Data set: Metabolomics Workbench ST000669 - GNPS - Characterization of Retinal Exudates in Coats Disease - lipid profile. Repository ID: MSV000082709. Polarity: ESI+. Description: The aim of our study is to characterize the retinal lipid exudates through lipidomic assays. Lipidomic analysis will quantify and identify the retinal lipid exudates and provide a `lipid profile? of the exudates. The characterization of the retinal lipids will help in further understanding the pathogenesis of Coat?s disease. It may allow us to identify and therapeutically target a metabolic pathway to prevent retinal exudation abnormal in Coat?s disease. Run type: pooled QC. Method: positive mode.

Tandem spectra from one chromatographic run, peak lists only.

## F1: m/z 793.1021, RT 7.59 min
793.104 100
789.604 3
788.602 3
787.618 1
786.652 2
786.582 4
786.549 1
782.538 4
763.577 2
762.618 2
758.584 3
758.524 2
733.587 6
733.501 4
628.443 2
603.546 1
492.349 6
492.329 2
478.332 2
186.078 3
185.074 4
184.071 25

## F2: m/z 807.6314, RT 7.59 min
807.628 100
786.604 2
786.576 1
785.653 1
784.582 1
748.559 22
624.568 12
584.575 1
579.539 1
185.077 1
184.072 6

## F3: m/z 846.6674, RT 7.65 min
788.615 100
184.073 20

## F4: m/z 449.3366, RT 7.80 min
449.336 93
419.811 8
419.312 43
59.063 100

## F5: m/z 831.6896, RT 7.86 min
831.691 100
814.656 1
773.641 30
772.618 1
184.073 25

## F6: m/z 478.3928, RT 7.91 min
478.393 51
461.430 9
426.329 4
418.318 15
88.113 100

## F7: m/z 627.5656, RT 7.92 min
627.557 100
577.500 24
522.465 10
494.434 15
410.329 9
328.260 4
59.069 11
59.061 31

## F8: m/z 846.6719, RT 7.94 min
788.613 100
787.562 3
184.073 17

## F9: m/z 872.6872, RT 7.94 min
814.649 100
813.688 2
813.547 2
184.074 19

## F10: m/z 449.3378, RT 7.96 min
419.310 50
410.306 5
250.259 8
59.088 3
59.062 100

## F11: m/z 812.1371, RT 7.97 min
812.138 27
810.606 12
809.647 16
809.573 4
793.667 8
788.676 5
788.635 8
788.575 2
787.665 10
787.630 3
776.583 5
752.530 5
751.566 2
750.570 3
652.590 2
631.616 4
628.587 3
628.525 4
264.270 2
185.077 4
184.073 100
124.999 3

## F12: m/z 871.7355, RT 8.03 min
871.734 15
813.682 100
184.073 18

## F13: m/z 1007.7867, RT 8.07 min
1007.790 52
835.657 9
812.650 2
809.621 3
776.595 4
652.590 3
617.510 100
616.566 3
413.265 75

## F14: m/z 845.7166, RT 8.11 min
845.712 15
787.665 100
786.555 2
758.577 2
184.073 21

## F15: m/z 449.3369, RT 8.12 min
449.333 100
419.324 2
419.309 17
59.062 97

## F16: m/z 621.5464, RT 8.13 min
603.605 25
603.577 100
603.523 13
585.577 11
538.250 5
339.291 5
264.265 3
263.247 10
262.253 25
236.229 7

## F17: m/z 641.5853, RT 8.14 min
641.587 35
623.615 6
623.583 5
606.539 100
606.497 7
605.602 3
604.540 10
342.298 8
341.297 24
340.287 9
339.293 3
339.277 3
282.276 3
266.256 5

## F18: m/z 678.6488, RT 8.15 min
678.650 52
602.568 16
601.532 43
601.516 26
580.531 41
573.484 15
573.460 5
489.387 21
413.817 22
413.315 55
407.316 32
404.307 44
383.318 25
383.296 17
381.290 100
379.276 52
236.240 10
222.019 13
177.117 8
162.950 5
148.113 5
59.062 15

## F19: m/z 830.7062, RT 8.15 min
812.710 18
812.678 52
812.621 5
809.654 6
795.651 5
772.619 34
771.509 5
771.482 11
770.570 7
668.653 100
650.660 16
650.634 55
649.632 16
647.504 11
634.628 6
632.615 18
619.620 5
300.294 6
265.270 6
264.267 5
185.079 8
184.072 50

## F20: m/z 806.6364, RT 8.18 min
806.640 100
777.095 2
771.619 3
748.621 17
748.585 4
747.534 3
747.491 12
746.523 3
665.556 2
623.504 9
604.607 4
448.360 3
446.340 2
420.317 2
387.293 2
184.073 47
146.983 2

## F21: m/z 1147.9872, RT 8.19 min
1147.977 16
617.511 100
616.563 2
553.459 11

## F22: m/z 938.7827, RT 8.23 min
938.780 14
851.674 6
548.502 55
531.465 4
475.415 34
419.352 22
408.313 4
391.283 100
279.159 8
261.147 3
167.070 4
167.034 5
149.060 3
149.023 18

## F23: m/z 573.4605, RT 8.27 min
573.465 100
513.264 2
370.357 24
313.273 3
59.063 23

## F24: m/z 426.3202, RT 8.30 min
426.319 100
417.318 12
372.882 3
336.860 9
222.018 5
162.944 14
67.059 1

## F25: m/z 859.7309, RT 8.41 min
824.677 9
801.677 100
184.072 24

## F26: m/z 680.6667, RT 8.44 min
680.661 100
663.450 18
622.598 1
607.396 5
604.595 4
603.535 1
551.330 4
551.303 1
519.446 1
519.421 1
495.265 5
493.425 1
491.407 2
463.379 3
439.203 1
437.354 1
435.343 1
409.330 1
383.313 6
381.299 6
264.267 1
59.062 19

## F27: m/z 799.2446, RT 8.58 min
799.249 100
795.655 2
782.597 3
781.524 2
760.585 3
600.614 2
408.308 1
392.286 17
392.264 1
391.289 23
280.159 4
279.152 2
184.072 54
167.032 6
150.025 4
149.023 9
125.002 2
113.130 2
59.063 6

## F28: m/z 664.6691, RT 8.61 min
664.664 100
647.678 7
647.534 11
646.634 34
646.576 3
629.556 3
629.544 2
629.519 5
628.635 4
608.401 8
606.625 3
517.453 3
496.265 5
370.356 3
369.341 5
298.280 3
295.227 2
280.295 2
279.291 2
278.278 5
262.243 2
59.062 19

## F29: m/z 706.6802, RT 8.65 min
706.681 100
689.561 2
671.559 3
671.527 1
648.627 1
630.616 4
630.589 2
629.522 3
601.516 2
573.493 2
547.473 4
547.441 1
491.417 1
489.394 3
433.331 4
411.354 4
411.335 2
409.332 4
407.318 2
385.346 7
264.269 2
59.062 15

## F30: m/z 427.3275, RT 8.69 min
427.328 100
418.319 27
344.994 1
322.213 2
295.205 5
264.267 7
222.023 3
194.934 2
184.077 2
180.955 4
162.945 16
136.933 2

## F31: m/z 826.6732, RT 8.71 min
826.669 100
821.157 1
816.721 1
816.683 2
815.697 20
814.677 1
808.699 2
778.609 5
767.600 2
767.564 1
766.622 1
766.576 1
654.606 3
646.661 1
643.601 1
642.609 1
632.630 1
264.263 1
184.072 22

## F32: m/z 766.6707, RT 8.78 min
766.663 100
725.509 1
707.504 2
707.476 1
581.547 3
579.524 1
577.529 1
493.377 1
467.376 1
369.349 1
184.073 6
155.067 1
102.126 1
88.113 19
59.063 1

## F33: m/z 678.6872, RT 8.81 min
678.688 100
661.694 1
661.586 4
661.465 5
660.644 5
643.637 3
643.551 17
580.543 2
577.434 1
398.351 1
379.323 2
369.375 2
369.355 11
369.337 6
339.293 2
312.326 1
247.211 1
243.209 1
219.214 1
161.135 1
133.078 1
59.062 16

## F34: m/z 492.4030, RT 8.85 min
492.401 27
475.294 19
419.228 4
363.170 29
307.110 15
102.127 100
60.086 5

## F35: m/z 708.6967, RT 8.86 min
708.694 100
706.433 1
650.645 1
632.635 5
603.526 1
575.501 3
547.473 2
521.460 1
519.440 4
493.432 1
491.407 4
465.400 1
463.378 3
437.363 1
435.347 3
411.346 9
409.332 3
264.267 2
263.236 1
59.062 20

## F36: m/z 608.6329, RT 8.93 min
608.631 100
591.606 1
590.617 36
340.351 14
286.305 9
268.300 29
59.065 2

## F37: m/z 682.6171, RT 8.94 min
665.606 6
665.449 17
664.663 12
577.517 69
552.326 11
549.487 17
549.454 5
523.472 21
521.458 25
493.424 27
465.394 35
439.370 9
437.357 21
411.345 17
411.328 5
409.331 100
385.345 82
383.317 82
381.299 12
370.349 8
367.334 31
311.276 6

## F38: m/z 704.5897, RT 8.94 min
669.562 20
369.352 100
367.334 3
336.225 2
335.217 3
301.214 8
287.273 2
259.243 3
243.212 2
184.073 4
175.148 3
161.132 4
149.131 2
147.117 3
135.118 2

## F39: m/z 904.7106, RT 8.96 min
887.731 20
887.566 7
869.717 13
817.706 10
631.491 100
613.474 3
605.476 76
577.516 54
575.497 3
293.210 19
184.073 33
59.063 5

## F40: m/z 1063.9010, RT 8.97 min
1063.902 62
1046.863 3
1046.823 3
837.694 2
673.625 100
672.626 51
414.268 6
413.268 14

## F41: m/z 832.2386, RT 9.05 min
832.239 100
826.655 1
813.719 2
773.518 2
773.488 4
672.648 1
649.497 3
577.121 4
503.104 3
429.087 6
415.038 3
415.013 2
400.976 3
355.070 28
341.016 5
299.058 2
295.096 1
281.051 12
267.000 1
221.085 5
185.077 2
184.072 9

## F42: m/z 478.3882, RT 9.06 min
478.389 33
427.830 12
427.328 4
418.820 2
88.113 100

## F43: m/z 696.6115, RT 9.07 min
679.577 4
678.688 5
678.661 7
661.598 9
633.632 10
581.543 29
579.528 3
577.511 7
453.393 3
451.381 3
439.375 3
423.347 7
397.334 9
370.351 6
369.351 100
311.222 13
293.213 9
259.245 3
219.215 3
161.130 3
149.134 3
135.116 3

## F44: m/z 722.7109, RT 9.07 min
722.711 100
705.592 1
705.508 1
704.706 1
687.633 4
646.650 4
607.567 2
575.525 1
561.491 2
547.463 1
521.459 1
505.433 2
477.392 3
463.378 3
451.373 1
449.366 2
449.345 1
425.362 8
423.346 2
369.348 7
88.112 3
59.062 16

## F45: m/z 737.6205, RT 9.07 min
737.609 100
720.598 4
702.575 4
684.572 1
650.639 12
646.639 2
632.637 16
614.632 2
614.618 1
602.615 1
579.538 1
578.513 2
450.303 1
449.282 2
351.231 1
349.206 1
282.277 1
264.268 6
178.999 1
88.112 35
74.098 1
59.062 5

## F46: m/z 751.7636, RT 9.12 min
751.760 100
710.384 24
664.667 16
652.671 6
646.650 22
634.634 10
628.635 4
369.340 13
264.266 2
102.126 16
88.112 51
59.062 45

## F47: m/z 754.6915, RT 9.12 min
754.685 100
752.302 3
752.252 1
736.704 2
713.386 2
672.625 3
649.689 1
571.476 1
551.510 1
551.493 5
523.470 11
495.446 2
495.436 4
481.405 1
184.074 1
102.126 1
89.115 1
88.112 37
59.062 1

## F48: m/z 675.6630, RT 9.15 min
675.661 15
658.636 3
640.627 100
360.352 28

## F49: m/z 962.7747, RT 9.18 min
962.763 100
945.765 2
944.757 3
927.738 43
909.744 2
904.700 4
902.612 1
663.521 1
647.518 3
645.490 5
625.515 8
623.497 4
621.484 1
615.489 2
601.518 31
599.504 4
339.291 3
337.274 2
313.250 1
309.223 3
291.216 1
285.221 1

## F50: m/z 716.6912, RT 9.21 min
716.689 100
59.063 44

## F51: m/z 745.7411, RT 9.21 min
745.742 100
641.636 3
519.431 2
439.363 3
184.072 3
88.112 97

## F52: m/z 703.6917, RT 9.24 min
703.695 100
686.551 2
685.549 6
640.618 2
370.353 4
369.347 4
343.260 1
334.212 1
317.205 2
259.244 1
184.073 32
175.134 3
125.003 3
59.063 1

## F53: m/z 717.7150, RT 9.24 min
715.421 2
715.391 2
640.648 3
640.621 7
369.344 3
184.074 8
60.066 5
59.063 100

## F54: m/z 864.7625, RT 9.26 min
864.755 97
847.723 4
829.726 100
811.715 11
619.519 4
591.491 9
590.486 3
577.514 11
576.513 2
575.501 12
573.487 45
567.496 3
565.481 6
564.468 3
551.501 34
550.487 3
549.490 5
549.469 2
547.472 6
317.248 2
313.272 3
261.222 10

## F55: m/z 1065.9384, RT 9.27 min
1065.938 27
675.666 27
658.633 3
640.630 76
408.311 5
391.285 100
360.352 5
279.161 7
261.150 4
167.035 4
149.024 15

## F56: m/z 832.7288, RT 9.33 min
830.071 3
815.671 29
773.514 5
772.575 5
649.520 8
603.537 14
601.518 90
577.500 3
575.505 47
573.487 35
561.440 2
559.439 3
549.498 3
547.469 14
545.450 3
535.421 6
533.419 4
521.455 100
519.432 3
185.078 3
184.074 12
88.113 43

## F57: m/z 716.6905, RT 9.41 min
716.685 100
499.455 1
498.450 1
497.446 1
496.427 1
470.412 1
469.396 1
441.377 1
59.062 35

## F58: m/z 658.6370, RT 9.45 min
658.635 54
641.575 16
640.632 100
371.358 19
371.330 3
370.358 22
369.347 31
368.342 2
360.351 12
175.144 2
161.131 3
149.133 3
147.118 2
135.115 2

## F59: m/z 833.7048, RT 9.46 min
833.704 100
816.676 7
816.651 7
815.755 3
774.569 8
774.499 8
746.592 11
650.541 6
602.517 34
601.512 11
576.507 11
575.505 4
574.492 5
573.502 4
550.486 7
547.465 4
523.484 6
523.461 3
522.455 9
521.453 3
184.073 8
88.113 17

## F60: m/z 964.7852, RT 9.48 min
947.774 42
947.700 5
929.753 100
906.733 12
893.702 7
877.685 10
669.479 6
667.487 6
665.505 10
649.503 6
647.498 12
645.481 28
643.471 7
627.534 14
625.518 7
619.477 12
603.531 82
601.510 25
341.304 5
309.225 11
291.207 4
285.223 5

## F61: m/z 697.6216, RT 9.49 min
697.615 100
685.565 1
680.401 1
662.616 5
662.587 1
582.542 3
580.528 1
400.364 2
399.353 2
382.357 1
381.362 1
371.372 1
370.353 10
369.352 15
311.228 1
311.202 1
293.210 1
161.135 1
147.116 2
59.062 10

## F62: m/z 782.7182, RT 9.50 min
782.716 100
765.626 2
747.623 2
723.501 2
723.479 6
599.486 4
579.543 4
577.514 4
551.504 18
523.475 7
509.431 2
184.073 60
146.985 2
124.998 2
88.112 32

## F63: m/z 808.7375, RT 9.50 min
808.731 100
806.168 2
791.678 1
791.661 1
749.511 7
625.511 5
603.529 1
577.516 34
549.485 11
535.424 2
523.491 1
523.469 2
521.454 3
184.073 6
88.113 33
